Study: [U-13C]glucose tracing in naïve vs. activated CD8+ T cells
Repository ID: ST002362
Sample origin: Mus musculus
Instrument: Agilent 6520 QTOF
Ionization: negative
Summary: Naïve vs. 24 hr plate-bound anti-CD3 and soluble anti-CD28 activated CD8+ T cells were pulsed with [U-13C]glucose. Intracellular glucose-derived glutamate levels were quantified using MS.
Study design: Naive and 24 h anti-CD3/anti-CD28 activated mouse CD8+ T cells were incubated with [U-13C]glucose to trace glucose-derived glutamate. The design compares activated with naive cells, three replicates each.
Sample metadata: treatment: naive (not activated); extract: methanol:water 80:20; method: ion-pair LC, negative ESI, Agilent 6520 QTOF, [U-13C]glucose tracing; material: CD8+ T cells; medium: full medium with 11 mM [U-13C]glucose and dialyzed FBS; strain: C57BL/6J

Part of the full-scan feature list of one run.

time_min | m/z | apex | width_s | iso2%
1.85 | 599.024 | 2.3e3 | 2 | -
1.85 | 617.028 | 2.3e3 | 2 | -
1.85 | 635.029 | 2.2e3 | 2 | -
1.85 | 633.026 | 2.2e3 | 2 | -
1.85 | 621.030 | 2.2e3 | 2 | -
1.85 | 637.033 | 2.1e3 | 2 | -
1.85 | 643.029 | 2.1e3 | 2 | -
1.85 | 651.034 | 2.1e3 | 1 | -
1.85 | 647.029 | 2.1e3 | 2 | -
1.85 | 655.035 | 2.0e3 | 2 | -
1.85 | 679.036 | 1.9e3 | 2 | -
1.85 | 639.027 | 1.9e3 | 2 | -
1.85 | 661.029 | 1.8e3 | 2 | -
1.85 | 649.034 | 1.7e3 | 3 | -
1.85 | 667.030 | 1.7e3 | 2 | -
1.85 | 683.034 | 1.7e3 | 2 | -
1.85 | 705.038 | 1.6e3 | 2 | -
1.85 | 665.034 | 1.5e3 | 2 | -
1.85 | 701.040 | 1.5e3 | 2 | -
1.85 | 711.035 | 1.4e3 | 2 | -
1.85 | 173.080 | 1.3e3 | 1 | -
1.86 | 283.003 | 3.3e3 | 2 | -
1.86 | 613.025 | 3.2e3 | 2 | -
1.86 | 493.021 | 3.1e3 | 2 | -
1.86 | 627.032 | 3.0e3 | 2 | -
1.86 | 182.995 | 2.9e3 | 2 | -
1.86 | 549.019 | 2.9e3 | 2 | -
1.86 | 609.034 | 2.9e3 | 2 | -
1.86 | 583.024 | 2.7e3 | 2 | -
1.86 | 659.037 | 2.7e3 | 2 | -
1.86 | 623.031 | 2.7e3 | 2 | -
1.86 | 677.033 | 2.6e3 | 2 | -
1.86 | 603.029 | 2.4e3 | 2 | -
1.86 | 673.032 | 2.2e3 | 2 | -
1.86 | 663.030 | 2.2e3 | 2 | -
1.86 | 691.036 | 2.1e3 | 2 | -
1.86 | 657.029 | 2.1e3 | 2 | -
1.86 | 709.037 | 2.0e3 | 2 | -
1.86 | 689.032 | 1.9e3 | 2 | -
1.86 | 675.026 | 1.9e3 | 2 | -
1.86 | 687.038 | 1.8e3 | 2 | -
1.86 | 669.035 | 1.8e3 | 2 | -
1.86 | 649.028 | 1.8e3 | 2 | -
1.86 | 723.031 | 1.8e3 | 2 | -
1.86 | 653.033 | 1.8e3 | 2 | -
1.86 | 719.041 | 1.8e3 | 1 | -
1.86 | 671.037 | 1.7e3 | 2 | -
1.86 | 701.031 | 1.7e3 | 2 | -
1.86 | 703.034 | 1.7e3 | 2 | -
1.86 | 693.034 | 1.6e3 | 1 | -
1.86 | 741.034 | 1.6e3 | 2 | -
1.86 | 759.039 | 1.6e3 | 1 | -
1.86 | 717.031 | 1.5e3 | 2 | -
1.86 | 685.033 | 1.5e3 | 2 | -
1.86 | 707.035 | 1.5e3 | 2 | -
1.86 | 173.045 | 1.5e3 | 1 | -
1.86 | 713.030 | 1.5e3 | 2 | -
1.86 | 753.040 | 1.4e3 | 1 | -
1.86 | 699.033 | 1.4e3 | 2 | -
1.86 | 731.024 | 1.4e3 | 2 | -
1.86 | 781.034 | 1.4e3 | 2 | -
1.86 | 715.039 | 1.4e3 | 2 | -
1.86 | 773.027 | 1.3e3 | 2 | -
1.86 | 725.033 | 1.3e3 | 2 | -
1.86 | 733.040 | 1.3e3 | 2 | -
1.86 | 721.033 | 1.3e3 | 2 | -
1.86 | 755.042 | 1.2e3 | 2 | -
1.86 | 735.038 | 1.2e3 | 2 | -
1.86 | 795.022 | 1.2e3 | 1 | -
1.86 | 749.034 | 1.1e3 | 2 | -
1.86 | 751.041 | 1.1e3 | 2 | -
1.86 | 743.036 | 1.1e3 | 2 | -
1.86 | 198.994 | 2.9e3 | 2 | -
1.86 | 237.000 | 2.6e3 | 1 | -
1.86 | 73.029 | 2.3e3 | 1 | -
1.86 | 196.995 | 2.2e3 | 1 | -
1.86 | 157.050 | 2.0e3 | 1 | -
1.86 | 727.034 | 1.9e3 | 2 | -
1.86 | 445.282 | 1.6e3 | 1 | -
1.86 | 174.999 | 1.4e3 | 2 | -
1.86 | 763.042 | 1.2e3 | 2 | -
1.86 | 739.034 | 1.2e3 | 2 | -
1.86 | 751.029 | 1.1e3 | 2 | -
1.86 | 143.035 | 3.5e3 | 1 | -
1.86 | 142.993 | 2.3e3 | 1 | -
1.86 | 463.329 | 2.2e3 | 1 | -
1.86 | 477.345 | 2.2e3 | 1 | -
1.86 | 457.281 | 2.0e3 | 1 | -
1.86 | 449.315 | 1.7e3 | 1 | -
1.86 | 121.028 | 1.2e3 | 1 | -
1.87 | 469.293 | 3.4e3 | 1 | -
1.87 | 483.308 | 3.2e3 | 1 | -
1.87 | 393.252 | 3.1e3 | 1 | -
1.87 | 251.135 | 1.4e3 | 1 | -
1.87 | 400.186 | 1.8e3 | 1 | -
1.87 | 386.172 | 1.7e3 | 1 | -
1.87 | 193.098 | 1.3e3 | 1 | -
1.87 | 209.091 | 1.2e3 | 2 | -
1.88 | 441.263 | 3.2e3 | 2 | -
1.88 | 203.001 | 2.6e3 | 3 | -
1.88 | 172.998 | 3.5e3 | 1 | -
1.88 | 135.971 | 3.2e3 | 1 | -
1.88 | 391.256 | 2.9e3 | 1 | -
1.88 | 229.055 | 2.8e3 | 1 | -
1.88 | 59.013 | 2.5e3 | 2 | -
1.88 | 327.002 | 1.5e3 | 1 | -
1.88 | 85.029 | 3.1e3 | 1 | -
1.89 | 305.216 | 2.7e3 | 1 | -
1.89 | 175.061 | 2.5e3 | 2 | -
1.89 | 281.141 | 1.1e3 | 1 | -
1.89 | 357.108 | 1.1e3 | 1 | -
1.91 | 161.046 | 2.1e3 | 6 | -
1.92 | 371.205 | 1.3e3 | 3 | -
1.92 | 69.998 | 3.0e3 | 7 | -
1.93 | 343.008 | 1.2e3 | 6 | -
1.96 | 248.973 | 2.0e3 | 4 | -
1.96 | 267.097 | 1.1e3 | 3 | -
1.99 | 341.183 | 1.5e3 | 4 | -
1.99 | 153.017 | 1.1e3 | 2 | -
2.00 | 202.999 | 2.1e3 | 2 | -
2.00 | 265.001 | 1.1e3 | 3 | -
2.00 | 327.170 | 1.2e3 | 2 | -
2.01 | 455.016 | 1.1e3 | 13 | -
2.01 | 341.008 | 1.5e3 | 9 | -
2.01 | 200.995 | 1.1e3 | 1 | -
2.01 | 361.004 | 1.6e3 | 7 | -
2.01 | 411.011 | 1.1e3 | 8 | -
2.02 | 373.010 | 1.5e3 | 6 | -
2.02 | 473.012 | 1.1e3 | 8 | -
2.02 | 249.155 | 3.1e3 | 3 | -
2.02 | 395.010 | 1.2e3 | 3 | -
2.03 | 241.009 | 1.6e3 | 10 | -
2.03 | 309.005 | 1.4e3 | 11 | -
2.03 | 269.000 | 1.3e3 | 3 | -
2.03 | 192.060 | 1.2e3 | 1 | -
2.03 | 395.006 | 1.2e3 | 3 | -
2.03 | 247.004 | 1.1e3 | 4 | -
2.03 | 248.980 | 2.6e3 | 5 | -
2.03 | 173.080 | 1.4e3 | 2 | -
2.03 | 265.075 | 1.3e3 | 3 | -
2.03 | 387.016 | 1.2e3 | 6 | -
2.03 | 363.017 | 1.2e3 | 4 | -
2.03 | 178.050 | 1.1e3 | 2 | -
2.03 | 321.007 | 1.1e3 | 4 | -
2.03 | 145.050 | 3.2e3 | 1 | -
2.03 | 291.011 | 1.6e3 | 4 | -
2.03 | 264.998 | 1.3e3 | 4 | -
2.03 | 351.008 | 1.2e3 | 6 | -
2.03 | 339.008 | 1.2e3 | 10 | -
2.03 | 317.006 | 1.2e3 | 7 | -
2.03 | 331.008 | 1.1e3 | 2 | -
2.03 | 423.010 | 1.1e3 | 7 | -
2.03 | 381.012 | 1.1e3 | 3 | -
2.04 | 144.042 | 3.3e3 | 1 | -
2.04 | 290.064 | 2.7e3 | 2 | -
2.04 | 178.053 | 1.3e3 | 2 | -
2.04 | 255.016 | 1.2e3 | 3 | -
2.04 | 439.015 | 1.2e3 | 9 | -
2.04 | 425.002 | 1.2e3 | 2 | -
2.04 | 345.003 | 1.1e3 | 2 | -
2.04 | 383.017 | 1.1e3 | 7 | -
2.04 | 281.003 | 1.1e3 | 6 | -
2.04 | 431.010 | 1.1e3 | 2 | -
2.04 | 187.048 | 3.4e3 | 2 | -
2.04 | 114.991 | 2.3e3 | 2 | -
2.04 | 457.018 | 1.2e3 | 9 | -
2.04 | 487.021 | 1.1e3 | 16 | -
2.05 | 244.998 | 1.7e3 | 5 | -
2.05 | 223.018 | 1.4e3 | 3 | -
2.05 | 124.992 | 1.8e3 | 2 | -
2.05 | 159.065 | 1.3e3 | 4 | -
2.05 | 361.005 | 1.3e3 | 3 | -
2.05 | 447.003 | 1.2e3 | 3 | -
2.05 | 287.010 | 1.1e3 | 8 | -
2.05 | 379.007 | 1.1e3 | 6 | -
2.05 | 257.000 | 1.1e3 | 4 | -
2.05 | 419.017 | 1.4e3 | 12 | -
2.05 | 165.019 | 1.3e3 | 1 | -
2.05 | 325.004 | 1.3e3 | 5 | -
2.05 | 225.003 | 1.2e3 | 5 | -
2.06 | 355.011 | 1.5e3 | 4 | -
2.06 | 278.995 | 1.4e3 | 1 | -
2.06 | 277.002 | 1.3e3 | 11 | -
2.06 | 218.994 | 1.1e3 | 3 | -
2.06 | 421.978 | 1.1e3 | 3 | -
2.06 | 289.010 | 1.1e3 | 6 | -
2.06 | 291.008 | 1.5e3 | 4 | -
2.06 | 389.006 | 1.1e3 | 3 | -
2.07 | 230.054 | 2.2e3 | 1 | -
2.07 | 273.017 | 1.5e3 | 18 | -
2.07 | 337.015 | 1.1e3 | 6 | -
2.07 | 437.015 | 1.6e3 | 4 | -
2.07 | 89.024 | 1.3e3 | 3 | -
2.07 | 396.999 | 1.2e3 | 4 | -
2.07 | 267.010 | 1.1e3 | 5 | -
2.07 | 145.049 | 2.9e3 | 1 | -
2.07 | 199.009 | 2.7e3 | 2 | -
2.07 | 185.027 | 2.5e3 | 4 | -
2.07 | 259.005 | 2.0e3 | 8 | -
2.07 | 373.017 | 1.4e3 | 3 | -
2.07 | 447.011 | 1.1e3 | 3 | -
2.08 | 285.003 | 1.1e3 | 3 | -
2.08 | 333.013 | 1.1e3 | 3 | -
2.08 | 431.014 | 1.1e3 | 3 | -
2.08 | 177.000 | 1.5e3 | 14 | -
2.09 | 114.999 | 3.3e3 | 1 | -
2.09 | 181.013 | 1.9e3 | 1 | -
2.09 | 133.050 | 1.5e3 | 10 | -
2.10 | 188.039 | 2.9e3 | 2 | -
2.10 | 359.010 | 1.2e3 | 3 | -
2.10 | 239.061 | 3.3e3 | 2 | -
2.10 | 144.995 | 2.7e3 | 7 | -
2.11 | 361.001 | 1.3e3 | 2 | -
2.12 | 301.124 | 1.5e3 | 5 | -
2.13 | 381.007 | 1.3e3 | 5 | -
2.13 | 159.028 | 1.2e3 | 3 | -
2.13 | 359.002 | 1.1e3 | 3 | -
2.14 | 248.982 | 1.9e3 | 3 | -
2.14 | 355.016 | 1.7e3 | 13 | -
2.14 | 353.011 | 1.2e3 | 6 | -
2.15 | 339.204 | 2.5e3 | 4 | -
2.15 | 281.103 | 1.1e3 | 5 | -
2.16 | 281.100 | 1.4e3 | 6 | -
2.16 | 244.997 | 1.3e3 | 7 | -
2.16 | 321.011 | 1.2e3 | 8 | -
2.16 | 171.012 | 1.6e3 | 3 | -
2.16 | 264.997 | 1.3e3 | 2 | -
2.16 | 419.021 | 1.2e3 | 2 | -
2.17 | 423.009 | 1.3e3 | 3 | -
2.17 | 226.002 | 1.1e3 | 4 | -
2.17 | 291.013 | 1.1e3 | 3 | -
2.18 | 153.000 | 1.4e3 | 2 | -
2.18 | 117.019 | 1.2e3 | 7 | -
2.18 | 307.007 | 1.2e3 | 13 | -
2.18 | 131.034 | 1.8e3 | 5 | -
2.18 | 309.005 | 1.3e3 | 5 | -
2.18 | 299.004 | 1.1e3 | 3 | -
2.18 | 297.156 | 2.0e3 | 6 | -
2.18 | 337.016 | 1.3e3 | 9 | -
2.18 | 457.016 | 1.2e3 | 7 | -
2.18 | 367.008 | 1.1e3 | 2 | -
2.19 | 375.012 | 1.3e3 | 2 | -
2.19 | 393.013 | 1.1e3 | 1 | -
2.19 | 417.020 | 1.1e3 | 4 | -
2.19 | 343.007 | 1.8e3 | 14 | -
2.19 | 419.015 | 1.3e3 | 2 | -
2.20 | 291.009 | 1.4e3 | 8 | -
2.20 | 451.020 | 1.3e3 | 16 | -
2.20 | 397.014 | 1.1e3 | 5 | -
2.20 | 435.019 | 1.2e3 | 5 | -
2.20 | 381.013 | 1.2e3 | 4 | -
2.20 | 489.018 | 1.1e3 | 21 | -
2.20 | 331.007 | 1.1e3 | 4 | -
2.21 | 377.010 | 1.1e3 | 18 | -
2.21 | 385.011 | 1.1e3 | 8 | -
2.22 | 114.991 | 2.9e3 | 24 | -
2.23 | 197.964 | 2.1e3 | 22 | -
2.23 | 325.010 | 1.2e3 | 4 | -
2.24 | 325.006 | 1.5e3 | 7 | -
2.24 | 489.015 | 1.3e3 | 16 | -
2.24 | 387.013 | 1.1e3 | 1 | -
2.24 | 463.021 | 1.1e3 | 7 | -
2.25 | 401.017 | 1.1e3 | 17 | -
2.25 | 351.012 | 1.1e3 | 9 | -
2.25 | 473.011 | 1.3e3 | 5 | -
2.25 | 330.999 | 1.1e3 | 3 | -
2.26 | 328.996 | 1.3e3 | 5 | -
2.26 | 487.018 | 1.2e3 | 14 | -
2.26 | 343.007 | 2.0e3 | 25 | -
2.26 | 423.013 | 1.4e3 | 6 | -
2.26 | 439.014 | 1.3e3 | 15 | -
2.26 | 399.017 | 1.2e3 | 14 | -
2.27 | 419.022 | 1.3e3 | 3 | -
2.27 | 319.010 | 1.2e3 | 4 | -
2.27 | 301.005 | 1.2e3 | 6 | -
2.27 | 389.008 | 1.2e3 | 5 | -
2.27 | 391.004 | 1.5e3 | 5 | -
2.28 | 395.009 | 1.2e3 | 10 | -
2.28 | 321.008 | 1.2e3 | 2 | -
2.28 | 421.018 | 1.2e3 | 16 | -
2.28 | 433.014 | 1.1e3 | 3 | -
2.28 | 248.974 | 3.4e3 | 6 | -
2.28 | 455.013 | 1.5e3 | 13 | -
2.28 | 369.013 | 1.3e3 | 12 | -
2.28 | 377.008 | 1.1e3 | 3 | -
2.29 | 339.007 | 1.5e3 | 3 | -
2.29 | 305.015 | 1.3e3 | 10 | -
2.29 | 449.015 | 1.2e3 | 10 | -
2.29 | 379.003 | 1.5e3 | 15 | -
2.29 | 329.003 | 1.2e3 | 3 | -
2.29 | 150.998 | 1.1e3 | 12 | -
2.30 | 349.005 | 1.1e3 | 6 | -
2.30 | 245.001 | 1.5e3 | 4 | -
2.30 | 277.001 | 1.5e3 | 4 | -
2.30 | 469.021 | 1.3e3 | 16 | -
2.30 | 471.019 | 1.2e3 | 16 | -
2.30 | 363.007 | 1.1e3 | 2 | -
2.31 | 218.996 | 1.4e3 | 6 | -
2.31 | 359.005 | 1.3e3 | 6 | -
2.31 | 387.012 | 1.3e3 | 2 | -
2.31 | 241.011 | 1.8e3 | 5 | -
2.31 | 269.001 | 1.5e3 | 6 | -
2.31 | 303.009 | 1.1e3 | 5 | -
2.31 | 274.999 | 1.1e3 | 3 | -
2.31 | 425.014 | 1.1e3 | 9 | -
2.31 | 316.999 | 1.1e3 | 3 | -
2.31 | 146.967 | 2.7e3 | 15 | -
2.31 | 241.008 | 1.9e3 | 5 | -
2.31 | 236.993 | 1.2e3 | 2 | -
2.31 | 230.999 | 1.1e3 | 3 | -
2.31 | 441.005 | 1.1e3 | 2 | -
2.32 | 341.009 | 1.7e3 | 1 | -
2.32 | 371.010 | 1.4e3 | 22 | -
2.32 | 453.011 | 1.3e3 | 2 | -
2.32 | 321.005 | 1.2e3 | 1 | -
2.32 | 493.015 | 1.2e3 | 1 | -
2.32 | 467.017 | 1.1e3 | 3 | -
2.32 | 483.017 | 1.1e3 | 2 | -
2.32 | 421.010 | 1.3e3 | 2 | -
2.32 | 329.001 | 1.2e3 | 6 | -
2.32 | 383.015 | 1.2e3 | 9 | -
2.33 | 191.004 | 1.1e3 | 3 | -
2.33 | 307.004 | 1.5e3 | 5 | -
2.33 | 247.003 | 1.2e3 | 2 | -
2.33 | 236.997 | 1.1e3 | 3 | -
2.33 | 475.015 | 1.1e3 | 11 | -
2.33 | 285.003 | 1.2e3 | 2 | -
2.34 | 437.017 | 1.7e3 | 17 | -
2.34 | 331.004 | 1.2e3 | 6 | -
2.35 | 405.015 | 1.7e3 | 23 | -
2.35 | 277.000 | 1.5e3 | 1 | -
2.35 | 335.008 | 1.3e3 | 4 | -
2.35 | 301.010 | 1.3e3 | 2 | -
2.35 | 259.004 | 1.9e3 | 15 | -
2.35 | 393.011 | 1.4e3 | 5 | -
2.35 | 218.991 | 1.3e3 | 3 | -
2.35 | 481.016 | 1.2e3 | 9 | -
2.35 | 251.002 | 1.1e3 | 2 | -
2.35 | 377.009 | 1.3e3 | 9 | -
2.35 | 457.014 | 1.3e3 | 9 | -
2.35 | 433.015 | 1.2e3 | 5 | -
2.35 | 363.011 | 1.2e3 | 4 | -
2.35 | 170.993 | 1.1e3 | 8 | -
2.36 | 455.016 | 1.5e3 | 4 | -
2.36 | 419.016 | 1.3e3 | 6 | -
2.36 | 407.011 | 1.3e3 | 11 | -
2.36 | 465.021 | 1.2e3 | 10 | -
2.36 | 274.997 | 1.1e3 | 2 | -
2.36 | 293.001 | 1.1e3 | 2 | -
2.36 | 505.016 | 1.1e3 | 16 | -
2.36 | 355.014 | 1.9e3 | 11 | -
2.36 | 351.005 | 1.6e3 | 4 | -
2.36 | 242.014 | 1.4e3 | 3 | -
2.36 | 228.997 | 1.1e3 | 10 | -
2.37 | 307.002 | 1.5e3 | 2 | -
2.37 | 387.017 | 1.5e3 | 9 | -
2.37 | 305.013 | 1.3e3 | 7 | -
2.37 | 473.016 | 1.2e3 | 6 | -
2.37 | 415.012 | 1.2e3 | 6 | -
2.37 | 463.014 | 1.1e3 | 9 | -
2.37 | 501.022 | 1.1e3 | 14 | -
2.38 | 339.009 | 1.5e3 | 4 | -
2.38 | 321.011 | 1.3e3 | 4 | -
2.38 | 200.994 | 1.1e3 | 3 | -
2.38 | 264.999 | 1.4e3 | 4 | -
2.38 | 303.006 | 1.2e3 | 7 | -
2.38 | 413.013 | 1.1e3 | 2 | -
2.38 | 241.009 | 2.0e3 | 5 | -
2.38 | 273.014 | 1.4e3 | 6 | -
2.38 | 289.008 | 1.4e3 | 6 | -
2.38 | 327.005 | 1.4e3 | 15 | -
2.38 | 401.014 | 1.3e3 | 8 | -
2.38 | 330.998 | 1.2e3 | 2 | -
2.38 | 427.013 | 1.1e3 | 5 | -
2.38 | 287.009 | 1.1e3 | 2 | -
2.39 | 268.998 | 1.8e3 | 7 | -
2.39 | 391.007 | 1.7e3 | 11 | -
2.39 | 345.007 | 1.2e3 | 11 | -
2.39 | 212.998 | 1.1e3 | 5 | -
2.39 | 259.006 | 1.8e3 | 1 | -
2.39 | 244.996 | 1.8e3 | 6 | -
2.39 | 218.994 | 1.6e3 | 13 | -
2.40 | 287.006 | 1.4e3 | 16 | -
2.40 | 419.019 | 1.3e3 | 2 | -
2.40 | 278.995 | 1.3e3 | 6 | -
2.40 | 411.011 | 1.1e3 | 4 | -
2.40 | 337.015 | 1.6e3 | 15 | -
2.40 | 399.011 | 1.4e3 | 5 | -
2.40 | 379.002 | 1.3e3 | 2 | -
2.40 | 487.018 | 1.3e3 | 9 | -
2.40 | 307.006 | 1.3e3 | 1 | -
2.40 | 361.003 | 1.9e3 | 24 | -
2.40 | 319.002 | 1.4e3 | 3 | -
2.40 | 451.022 | 1.2e3 | 4 | -
2.40 | 395.010 | 1.1e3 | 4 | -
2.41 | 429.016 | 1.2e3 | 10 | -
2.41 | 349.007 | 1.2e3 | 6 | -
2.41 | 453.017 | 1.1e3 | 22 | -
2.41 | 144.994 | 2.1e3 | 4 | -
2.41 | 276.999 | 1.8e3 | 2 | -
